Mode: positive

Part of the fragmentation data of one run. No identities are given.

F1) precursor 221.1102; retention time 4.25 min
97.992(19)
101.950(27)
106.078(20)
115.997(20)
116.932(33)
122.951(19)
134.945(100)
135.947(21)
139.010(19)
140.962(70)
144.144(21)
147.066(26)
150.914(19)
155.003(19)
157.080(28)
158.975(38)
161.009(20)
161.059(26)
162.937(19)
166.084(27)
169.088(22)
173.057(23)
173.091(25)
173.933(21)
175.090(23)
176.982(21)
180.086(22)
180.942(31)
181.985(19)
183.119(23)
188.974(21)
194.994(19)
198.090(21)
199.078(20)
210.013(19)
210.145(24)

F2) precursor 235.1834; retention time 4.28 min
99.980(34)
106.070(31)
128.991(29)
130.936(41)
132.963(31)
134.942(36)
141.071(34)
143.061(38)
145.951(42)
146.059(29)
152.955(35)
155.922(46)
160.908(35)
160.970(30)
164.944(36)
165.904(31)
168.922(46)
174.030(39)
180.919(40)
182.936(32)
183.912(35)
184.966(29)
191.941(35)
193.903(30)
193.948(35)
198.924(71)
200.924(27)
200.946(100)
201.953(44)
212.925(51)
214.956(38)
216.930(47)
218.934(36)
225.066(46)
230.929(32)
232.953(41)

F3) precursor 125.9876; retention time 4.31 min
110.979(42)
116.936(12)
120.947(100)

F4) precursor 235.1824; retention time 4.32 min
105.072(75)
107.048(99)
114.958(59)
124.958(64)
130.933(59)
136.065(65)
145.108(65)
145.918(56)
146.917(68)
148.911(59)
152.956(73)
156.065(72)
161.135(71)
162.987(61)
164.926(87)
168.929(65)
169.925(67)
171.045(59)
178.915(69)
182.920(56)
182.979(68)
183.915(75)
185.909(57)
185.950(80)
186.927(72)
191.943(84)
194.908(83)
194.944(76)
198.912(79)
200.922(56)
200.949(100)
210.928(67)
218.946(65)
223.945(72)
227.065(75)
230.926(89)

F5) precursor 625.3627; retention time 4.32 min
133.087(45)
160.114(49)
164.061(45)
166.091(45)
168.108(42)
180.111(43)
184.122(41)
192.106(44)
210.134(38)
212.144(56)
220.119(53)
250.123(52)
275.147(47)
292.105(41)
301.158(72)
313.158(40)
344.183(68)
355.164(38)
432.145(59)
468.255(77)
468.336(38)
475.556(45)
490.841(45)
493.782(49)
507.282(42)
512.058(42)
517.300(40)
527.534(42)
558.553(38)
565.185(51)
585.208(38)
587.627(39)
593.346(100)
605.294(41)
607.269(42)
622.029(49)

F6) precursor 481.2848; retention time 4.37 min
116.072(43)
131.103(48)
133.063(45)
203.106(60)
213.125(43)
245.090(46)
252.129(49)
271.144(57)
276.098(48)
283.874(44)
284.851(45)
305.013(50)
306.046(43)
306.105(50)
308.181(44)
315.176(43)
319.256(52)
322.146(43)
331.072(47)
344.123(47)
358.160(100)
359.106(48)
366.101(48)
369.831(50)
373.146(47)
375.054(50)
375.224(48)
384.865(47)
385.201(44)
386.953(53)
415.012(53)
421.206(60)
432.194(45)
460.039(47)
462.882(43)
468.194(50)

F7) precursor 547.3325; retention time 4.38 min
233.160(16)
241.140(16)
243.159(16)
272.155(42)
273.162(24)
283.150(17)
286.115(19)
290.122(18)
297.168(45)
298.171(100)
299.176(16)
334.038(17)
353.841(16)
378.113(21)
387.340(21)
397.944(18)
408.081(18)
418.470(24)
418.938(18)
422.250(76)
423.256(31)
424.119(16)
424.267(16)
425.062(16)
432.203(23)
433.495(18)
443.278(20)
447.878(18)
460.227(16)
471.062(16)
477.203(18)
482.521(16)
519.248(16)
525.221(16)
545.344(21)
547.334(86)

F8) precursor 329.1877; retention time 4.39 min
97.992(52)
117.956(55)
118.000(100)
125.083(48)
126.098(49)
134.944(51)
149.079(46)
151.090(59)
157.106(63)
174.900(46)
185.012(51)
187.067(46)
193.942(54)
198.997(48)
207.118(49)
213.936(49)
214.985(47)
216.892(49)
219.081(55)
235.148(47)
245.870(56)
251.898(62)
259.090(62)
259.892(50)
262.931(67)
264.921(52)
272.894(52)
277.019(48)
280.939(50)
283.164(60)
284.898(63)
290.897(55)
291.870(52)
308.915(48)
312.920(58)
316.910(57)

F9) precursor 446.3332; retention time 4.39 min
95.050(39)
121.034(52)
142.085(38)
167.075(42)
180.106(73)
186.050(40)
190.161(38)
199.160(38)
206.074(51)
222.146(53)
253.078(40)
255.214(61)
257.044(42)
289.989(42)
301.155(44)
318.877(56)
321.850(51)
322.085(42)
336.900(39)
338.915(59)
343.149(48)
347.190(40)
347.999(43)
352.390(39)
356.918(38)
361.103(40)
370.168(42)
385.853(38)
392.051(38)
427.248(62)
428.320(66)
429.320(38)
430.333(100)
431.337(41)
443.886(47)
446.337(40)

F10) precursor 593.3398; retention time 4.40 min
133.068(10)
134.048(10)
203.080(9)
243.100(10)
267.145(9)
273.887(9)
299.180(35)
300.186(100)
301.191(15)
331.145(10)
344.170(9)
345.192(26)
380.124(9)
393.976(10)
394.103(9)
407.710(9)
410.245(10)
424.267(13)
425.271(40)
426.272(12)
428.083(9)
450.236(9)
453.769(10)
460.112(9)
468.248(33)
469.248(17)
469.482(9)
470.266(13)
471.267(13)
478.878(9)
488.903(9)
546.633(9)
560.733(10)
561.996(9)
591.346(12)
593.346(41)

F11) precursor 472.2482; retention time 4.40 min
125.072(32)
145.105(31)
168.108(36)
179.089(41)
180.104(43)
181.110(43)
209.071(35)
228.131(62)
236.114(35)
239.031(31)
241.132(38)
245.073(34)
246.107(30)
261.125(31)
269.127(31)
287.141(75)
299.088(37)
299.205(35)
304.898(35)
313.186(43)
328.839(36)
329.153(81)
330.158(30)
345.154(51)
346.151(47)
347.163(100)
348.187(35)
354.827(37)
359.064(41)
364.861(40)
412.229(44)
413.069(37)
414.230(30)
428.808(31)
431.266(32)
472.251(49)

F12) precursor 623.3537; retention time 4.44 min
155.089(42)
168.100(30)
180.105(31)
183.111(30)
205.161(31)
239.040(28)
274.144(31)
299.181(47)
301.143(38)
325.125(30)
330.190(28)
332.959(33)
346.131(27)
353.127(42)
360.378(28)
413.987(27)
421.241(27)
423.265(100)
430.838(30)
437.215(42)
441.157(29)
464.005(30)
482.233(30)
490.775(27)
492.810(28)
496.244(26)
504.801(28)
515.134(30)
527.118(29)
528.151(35)
532.156(30)
558.219(34)
576.220(28)
589.297(29)
591.310(30)
592.320(26)

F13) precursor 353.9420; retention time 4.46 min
108.086(27)
109.086(26)
148.078(54)
149.064(31)
150.090(75)
170.992(29)
180.106(50)
181.100(28)
183.071(28)
189.062(33)
193.051(29)
194.913(32)
210.050(27)
212.118(31)
212.920(54)
224.004(30)
224.065(32)
227.905(32)
230.930(64)
248.949(28)
252.088(27)
260.919(39)
273.162(42)
276.896(100)
277.891(32)
279.995(34)
285.167(31)
289.891(35)
294.929(32)
302.907(32)
309.146(27)
311.121(35)
319.089(41)
330.921(43)
331.135(43)
331.389(37)

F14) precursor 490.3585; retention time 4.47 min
105.071(9)
107.085(8)
111.083(8)
126.095(8)
135.082(52)
146.105(8)
147.085(8)
161.135(36)
212.927(9)
215.184(8)
226.160(8)
231.897(8)
254.197(8)
255.216(42)
256.210(12)
265.083(9)
273.225(100)
274.229(13)
281.128(11)
328.907(8)
331.160(10)
335.210(8)
341.845(9)
351.158(8)
352.872(8)
383.293(17)
391.889(8)
395.298(16)
396.309(8)
412.323(26)
414.335(8)
428.860(10)
429.241(8)
430.801(8)
443.320(15)
444.324(8)

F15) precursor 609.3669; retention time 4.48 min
180.104(61)
181.110(36)
182.080(34)
197.095(31)
238.087(28)
275.183(27)
283.006(31)
303.176(42)
317.186(30)
318.151(29)
319.181(28)
320.120(28)
347.124(34)
359.177(27)
365.112(31)
377.935(28)
379.048(28)
379.888(31)
385.170(33)
415.824(27)
429.357(38)
439.098(27)
445.090(29)
469.288(47)
471.265(33)
475.513(29)
481.250(32)
484.286(100)
485.288(49)
494.127(29)
523.733(33)
584.813(27)
590.298(27)
593.300(30)
595.357(31)
607.210(32)

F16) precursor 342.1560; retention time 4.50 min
134.066(44)
154.085(43)
154.948(47)
180.102(100)
194.913(57)
202.035(48)
224.070(58)
234.898(44)
235.087(53)
236.891(43)
242.924(50)
253.940(43)
255.035(57)
260.113(54)
262.926(49)
264.047(45)
264.099(56)
264.937(46)
266.982(62)
269.920(51)
270.002(46)
271.121(48)
275.904(50)
278.920(66)
280.938(51)
282.876(50)
288.000(54)
293.116(65)
307.943(52)
313.208(46)
320.039(45)
320.879(52)
328.889(80)
335.046(54)
339.894(43)
340.269(48)

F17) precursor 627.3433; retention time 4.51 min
102.056(31)
126.093(28)
138.062(32)
150.096(34)
168.103(30)
184.102(49)
185.104(26)
187.110(27)
194.092(29)
266.105(31)
273.165(39)
276.168(31)
291.175(100)
292.171(57)
293.189(52)
294.200(33)
309.170(38)
325.125(32)
327.224(35)
360.884(31)
370.145(27)
376.822(39)
379.151(30)
428.664(38)
446.225(26)
464.803(29)
464.931(35)
472.822(30)
484.228(26)
502.948(38)
548.812(31)
572.138(33)
572.300(26)
576.072(34)
593.351(36)
597.335(31)

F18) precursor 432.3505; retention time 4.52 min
112.079(16)
113.077(5)
128.081(5)
143.030(5)
151.117(5)
161.134(10)
163.117(5)
164.112(5)
166.122(6)
231.210(5)
251.040(6)
255.216(6)
256.217(10)
260.916(5)
273.230(10)
275.233(6)
285.136(5)
294.907(7)
300.363(5)
314.110(6)
322.089(5)
325.136(5)
332.407(6)
337.386(5)
341.875(5)
350.896(6)
358.876(5)
366.859(5)
370.877(6)
371.862(6)
374.869(6)
381.344(5)
387.156(5)
414.339(100)
415.346(42)
416.354(6)

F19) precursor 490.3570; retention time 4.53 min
121.069(49)
133.105(44)
159.115(43)
161.138(49)
166.094(45)
218.089(51)
253.195(41)
258.146(46)
273.223(100)
304.186(57)
313.123(43)
326.659(44)
335.681(42)
336.867(46)
348.817(45)
364.215(41)
369.885(41)
370.103(46)
372.346(47)
372.872(41)
381.289(43)
382.269(59)
382.413(52)
383.285(42)
388.367(45)
392.079(49)
402.439(44)
410.827(46)
414.352(47)
422.027(43)
429.322(60)
441.006(56)
443.234(54)
458.342(49)
487.944(47)
488.327(43)

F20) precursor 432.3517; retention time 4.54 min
109.100(13)
141.097(10)
161.131(14)
166.944(8)
189.136(8)
224.896(7)
252.034(7)
256.215(10)
273.224(41)
274.228(9)
274.266(9)
286.183(8)
299.037(9)
304.919(7)
312.911(12)
313.919(8)
321.108(12)
330.923(8)
334.136(8)
343.909(13)
345.183(8)
347.142(8)
357.200(8)
357.290(7)
373.872(8)
376.196(9)
381.060(8)
396.332(11)
397.353(9)
398.342(8)
413.319(8)
414.342(100)
415.343(25)
416.361(9)
418.132(9)
432.352(24)

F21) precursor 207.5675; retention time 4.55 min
97.994(32)
103.056(37)
107.048(65)
109.003(27)
121.023(44)
132.992(29)
133.063(43)
134.073(45)
138.964(31)
140.965(39)
145.061(18)
146.960(23)
148.977(28)
151.059(22)
153.954(39)
155.057(37)
156.970(34)
158.971(100)
159.085(23)
159.171(29)
164.990(31)
165.963(30)
168.957(31)
169.057(33)
171.034(18)
176.979(89)
178.043(40)
182.982(19)
186.972(32)
187.010(39)
188.977(44)
194.911(23)
194.994(28)
199.016(48)
201.967(27)
203.003(23)

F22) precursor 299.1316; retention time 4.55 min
107.050(48)
121.025(19)
133.068(100)
140.920(18)
149.074(24)
158.927(24)
159.077(21)
164.980(16)
176.938(38)
181.014(17)
186.928(18)
187.064(17)
194.078(18)
194.914(26)
195.086(16)
197.892(17)
205.013(18)
212.924(16)
213.922(25)
214.924(29)
220.905(16)
221.095(21)
222.081(18)
222.874(19)
231.931(35)
231.973(19)
234.965(21)
236.946(18)
240.938(16)
244.035(26)
245.101(19)
248.088(20)
251.945(19)
256.917(19)
260.923(21)
279.909(17)

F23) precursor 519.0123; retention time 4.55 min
131.083(52)
156.107(41)
158.960(40)
194.117(45)
206.169(42)
217.106(46)
228.149(40)
240.115(51)
271.092(41)
292.125(41)
294.098(42)
301.146(41)
302.177(41)
320.879(42)
350.853(42)
351.755(58)
363.129(40)
366.734(53)
368.978(48)
378.001(47)
389.360(59)
402.831(47)
413.020(50)
413.064(43)
418.677(41)
424.838(51)
432.443(55)
442.495(41)
448.102(54)
451.478(100)
480.504(41)
481.158(44)
488.821(45)
490.563(43)
498.512(50)
498.996(57)

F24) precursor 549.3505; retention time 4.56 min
299.179(38)
300.186(100)
301.191(16)
424.263(24)
425.271(40)
426.273(9)
549.350(39)

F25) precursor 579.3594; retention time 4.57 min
126.093(15)
152.068(16)
180.104(21)
190.046(14)
210.119(17)
255.140(16)
264.144(18)
300.187(17)
316.123(20)
329.194(38)
349.170(18)
350.871(19)
367.084(14)
422.247(100)
423.253(79)
423.822(15)
424.264(21)
426.282(14)
429.205(14)
434.133(15)
436.183(44)
437.186(27)
443.065(17)
454.192(28)
454.275(19)
455.286(68)
488.674(17)
491.172(16)
503.068(15)
523.274(14)
527.278(14)
547.341(46)
548.334(22)
551.539(17)
561.262(17)
561.300(14)

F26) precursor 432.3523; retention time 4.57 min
108.085(18)
121.102(17)
123.079(24)
140.109(33)
146.035(16)
159.120(19)
162.128(34)
172.971(21)
203.068(17)
211.075(21)
211.142(18)
223.135(18)
236.931(19)
271.203(25)
273.221(71)
274.900(18)
294.912(30)
298.891(16)
329.920(18)
335.090(17)
338.897(18)
342.375(22)
342.876(17)
352.342(18)
355.010(18)
359.226(17)
378.322(17)
386.366(17)
394.012(16)
396.328(21)
397.325(19)
414.342(78)
415.347(36)
416.347(17)
424.841(19)
432.352(100)

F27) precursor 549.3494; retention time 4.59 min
140.144(8)
177.099(7)
220.107(7)
235.118(8)
257.175(7)
299.179(29)
300.187(100)
301.189(27)
302.194(7)
347.150(8)
352.854(7)
357.049(8)
360.121(11)
372.842(7)
377.065(8)
396.921(8)
400.864(8)
419.847(7)
424.262(19)
425.272(28)
426.281(34)
427.284(13)
428.841(8)
451.846(8)
461.530(7)
469.828(8)
480.517(9)
485.231(8)
492.818(8)
496.749(13)
501.899(7)
502.252(9)
541.063(8)
542.726(8)
547.366(8)
549.351(25)

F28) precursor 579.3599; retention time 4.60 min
116.068(39)
160.078(33)
173.086(36)
180.099(61)
226.142(36)
231.149(39)
272.082(40)
324.981(34)
325.100(37)
328.366(37)
329.167(39)
360.128(32)
418.791(34)
422.244(95)
423.254(81)
424.261(100)
432.389(45)
436.185(46)
448.666(42)
451.077(39)
454.193(45)
454.274(40)
455.704(43)
459.122(35)
464.794(34)
465.240(34)
480.813(37)
484.736(33)
488.133(33)
499.655(37)
514.799(39)
528.097(33)
547.326(62)
548.346(61)
549.349(58)
577.357(39)

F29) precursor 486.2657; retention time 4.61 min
126.095(8)
140.108(8)
146.035(6)
148.079(5)
153.108(5)
180.103(10)
181.108(8)
182.084(7)
205.096(7)
209.140(5)
246.092(5)
270.133(6)
286.130(7)
287.139(6)
288.153(6)
296.204(5)
301.160(7)
303.169(11)
329.147(11)
332.933(5)
343.164(10)
345.150(11)
346.155(33)
347.155(6)
355.900(5)
360.169(9)
361.180(100)
362.184(20)
363.191(7)
388.896(11)
392.828(10)
401.825(6)
402.184(5)
426.244(26)
430.334(6)
486.267(96)

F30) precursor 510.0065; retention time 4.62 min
123.042(54)
163.081(56)
200.927(37)
208.142(48)
222.182(42)
262.191(40)
304.072(36)
309.195(43)
312.127(42)
333.198(46)
358.827(56)
360.876(100)
361.883(50)
362.125(36)
365.055(52)
375.062(44)
385.709(52)
407.883(50)
407.911(38)
408.414(40)
408.446(45)
409.098(45)
410.317(52)
414.194(52)
418.804(39)
421.206(36)
433.014(46)
445.221(40)
451.829(45)
452.324(39)
458.875(47)
463.851(49)
465.189(58)
474.827(37)
483.265(55)
508.254(58)

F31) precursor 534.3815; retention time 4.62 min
107.089(26)
121.065(28)
133.103(22)
147.025(27)
168.002(22)
171.018(22)
182.121(35)
191.145(22)
219.164(22)
281.228(30)
282.143(25)
299.245(68)
317.255(56)
318.245(25)
325.143(26)
339.942(31)
409.130(27)
411.824(22)
421.014(24)
423.087(23)
425.855(22)
426.845(24)
427.323(38)
427.857(30)
428.327(25)
445.340(38)
452.684(24)
456.355(85)
457.358(27)
463.233(27)
474.362(100)
474.423(22)
475.368(50)
475.448(24)
513.797(25)
534.389(60)

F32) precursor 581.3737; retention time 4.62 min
98.067(27)
107.964(28)
126.087(27)
167.039(31)
176.110(43)
210.114(27)
214.985(27)
257.060(25)
263.165(26)
301.186(27)
319.089(26)
331.145(27)
343.157(26)
389.918(31)
393.834(30)
417.144(29)
422.249(29)
424.263(79)
425.189(30)
425.265(43)
449.873(32)
454.855(27)
460.842(34)
461.817(32)
468.969(27)
473.441(31)
484.824(28)
508.138(30)
508.259(26)
538.266(29)
549.246(29)
549.351(100)
550.346(60)
551.356(47)
567.345(28)
579.368(30)

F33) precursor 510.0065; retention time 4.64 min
108.047(34)
128.077(36)
135.119(31)
196.102(29)
243.057(29)
281.171(34)
296.088(29)
339.854(33)
344.186(32)
361.103(38)
370.886(42)
383.157(32)
388.894(79)
391.903(41)
394.186(31)
396.116(28)
396.865(29)
420.161(31)
424.058(42)
430.099(34)
430.339(50)
437.894(27)
447.163(31)
452.319(100)
453.321(79)
457.878(32)
459.263(32)
463.251(35)
463.293(31)
468.104(72)
471.485(33)
481.350(32)
483.265(31)
507.268(47)
508.170(33)
508.243(33)

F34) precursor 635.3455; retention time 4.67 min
129.099(38)
178.091(35)
180.103(33)
181.116(31)
204.068(34)
275.117(33)
298.177(36)
303.169(35)
323.913(33)
327.170(76)
330.165(48)
331.163(100)
332.166(44)
341.099(44)
343.160(33)
344.156(39)
387.098(35)
409.125(42)
409.336(31)
413.093(38)
414.267(44)
443.023(34)
476.924(34)
485.810(34)
494.251(35)
496.824(42)
497.087(39)
501.088(46)
512.788(38)
523.196(44)
546.653(32)
561.760(35)
585.212(32)
618.240(40)
625.312(33)
633.321(35)

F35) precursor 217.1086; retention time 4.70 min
97.990(40)
115.007(39)
128.986(36)
132.999(46)
134.947(34)
135.048(46)
140.984(52)
143.085(41)
146.033(46)
146.963(32)
153.002(33)
154.020(49)
155.003(42)
157.990(79)
158.155(38)
158.970(41)
165.922(42)
166.957(46)
174.983(50)
175.003(41)
175.997(32)
176.983(34)
178.961(40)
178.998(40)
181.993(63)
185.923(55)
187.961(49)
191.952(61)
194.908(36)
194.941(39)
195.069(42)
197.022(57)
199.998(100)
200.953(57)
209.958(39)
210.954(59)

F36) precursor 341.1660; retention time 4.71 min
149.064(30)
168.064(28)
204.108(32)
206.907(31)
210.115(100)
211.115(64)
214.944(30)
220.914(29)
226.106(30)
226.133(33)
226.193(30)
229.018(28)
235.124(44)
236.144(36)
236.931(35)
240.067(31)
242.073(35)
243.082(35)
244.869(28)
250.996(30)
253.002(31)
260.912(36)
265.090(31)
272.999(34)
280.998(32)
281.863(28)
284.881(33)
291.906(30)
297.133(30)
299.900(33)
300.907(30)
302.045(31)
314.385(58)
315.922(35)
320.876(30)
335.198(41)

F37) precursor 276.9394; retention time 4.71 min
96.079(44)
97.992(38)
104.006(44)
110.975(44)
112.995(37)
121.063(44)
129.024(46)
134.940(98)
149.077(40)
152.951(42)
161.039(58)
166.995(41)
171.123(38)
173.972(49)
180.963(57)
188.931(52)
192.962(61)
197.112(47)
198.940(89)
199.042(49)
200.947(44)
201.043(40)
205.073(53)
211.947(65)
216.944(53)
217.071(39)
218.051(40)
218.937(43)
221.924(53)
224.019(62)
226.933(41)
231.931(39)
234.910(45)
234.958(100)
238.914(55)
253.112(64)

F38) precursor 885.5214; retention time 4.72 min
180.105(39)
251.128(39)
278.103(51)
294.204(47)
306.196(47)
320.673(46)
351.147(54)
446.141(41)
496.204(73)
594.289(43)
597.330(51)
611.209(94)
623.189(60)
636.665(50)
645.215(56)
661.140(53)
670.187(48)
672.471(70)
674.775(47)
681.149(76)
729.756(60)
747.693(53)
749.228(48)
757.679(71)
760.437(51)
760.827(49)
761.442(88)
771.674(41)
779.150(54)
797.309(61)
805.060(44)
822.403(52)
858.210(41)
866.386(51)
883.502(100)
885.521(100)

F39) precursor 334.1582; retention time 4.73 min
101.064(41)
128.079(41)
162.084(47)
176.155(37)
214.924(64)
216.927(55)
223.141(40)
230.089(41)
231.952(58)
232.048(42)
232.930(45)
233.165(52)
234.158(47)
236.071(53)
236.215(46)
252.945(44)
255.079(37)
256.148(48)
260.110(43)
265.051(36)
267.988(49)
269.159(39)
269.925(40)
273.127(43)
274.091(39)
275.182(37)
276.910(42)
280.924(49)
286.880(40)
289.068(37)
290.900(36)
294.907(100)
299.898(41)
312.908(69)
312.931(76)
332.160(39)

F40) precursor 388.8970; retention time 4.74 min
107.052(46)
119.089(40)
134.941(46)
142.077(50)
148.004(43)
149.024(44)
154.938(43)
167.060(43)
169.121(41)
180.104(46)
191.035(41)
196.911(55)
232.925(47)
237.060(49)
240.943(45)
242.149(53)
249.906(55)
252.872(54)
273.130(44)
273.855(49)
290.905(58)
292.353(54)
292.924(63)
300.891(49)
302.890(51)
312.923(41)
320.885(69)
323.867(52)
330.892(49)
330.932(100)
332.850(44)
336.891(48)
337.250(45)
338.908(47)
342.169(46)
353.924(41)
